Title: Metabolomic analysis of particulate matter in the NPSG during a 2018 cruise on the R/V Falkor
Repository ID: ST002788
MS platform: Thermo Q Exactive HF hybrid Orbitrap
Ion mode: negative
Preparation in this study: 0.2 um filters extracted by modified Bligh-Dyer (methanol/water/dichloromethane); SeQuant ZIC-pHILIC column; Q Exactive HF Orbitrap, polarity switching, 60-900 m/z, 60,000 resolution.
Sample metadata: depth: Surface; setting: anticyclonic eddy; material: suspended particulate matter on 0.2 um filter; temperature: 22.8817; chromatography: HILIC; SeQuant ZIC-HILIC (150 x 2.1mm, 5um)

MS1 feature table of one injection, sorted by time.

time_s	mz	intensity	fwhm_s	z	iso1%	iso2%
804	61.036	1.7e5	11	-	-	-
806	80.916	5.5e5	114	-	-	-
806	87.008	4.8e5	88	-	-	-
806	436.797	3.4e5	30	-	-	-
807	148.051	5.5e5	5	-	-	-
807	61.027	3.0e5	12	-	-	-
807	170.883	2.8e5	16	-	-	-
807	96.923	2.7e5	18	-	-	-
808	127.039	3.6e5	12	-	-	-
808	227.317	3.6e5	19	-	-	-
808	511.800	2.4e5	19	-	-	-
808	412.846	2.1e5	5	-	-	-
809	171.067	4.0e5	12	-	-	-
809	262.902	2.9e5	9	-	-	-
809	60.957	2.6e5	38	-	-	-
810	117.018	3.9e5	62	-	-	-
810	96.910	2.2e5	6	-	-	-
810	258.874	1.8e5	30	-	-	-
811	60.869	5.5e5	7	-	-	-
811	98.023	2.6e5	10	-	-	-
812	65.997	2.9e5	7	-	-	-
813	143.070	2.5e5	31	-	-	-
813	61.027	2.5e5	7	-	-	-
814	156.902	5.4e5	34	-	-	-
814	435.801	3.0e5	23	-	-	-
814	150.066	2.9e5	16	-	-	-
814	338.831	2.9e5	21	-	-	-
814	143.107	2.5e5	13	-	-	-
814	60.979	2.5e5	14	-	-	-
814	96.935	2.4e5	6	-	-	-
814	96.889	2.2e5	7	-	-	-
815	61.002	3.4e5	5	-	-	-
815	339.904	3.0e5	35	-	-	-
815	97.965	2.2e5	14	-	-	-
816	131.035	6.6e5	4	-	-	-
816	130.040	6.1e5	7	-	-	-
816	120.056	5.3e5	12	-	-	-
816	105.045	5.2e5	11	-	-	-
816	118.040	5.2e5	14	-	-	-
816	121.051	5.1e5	13	-	-	-
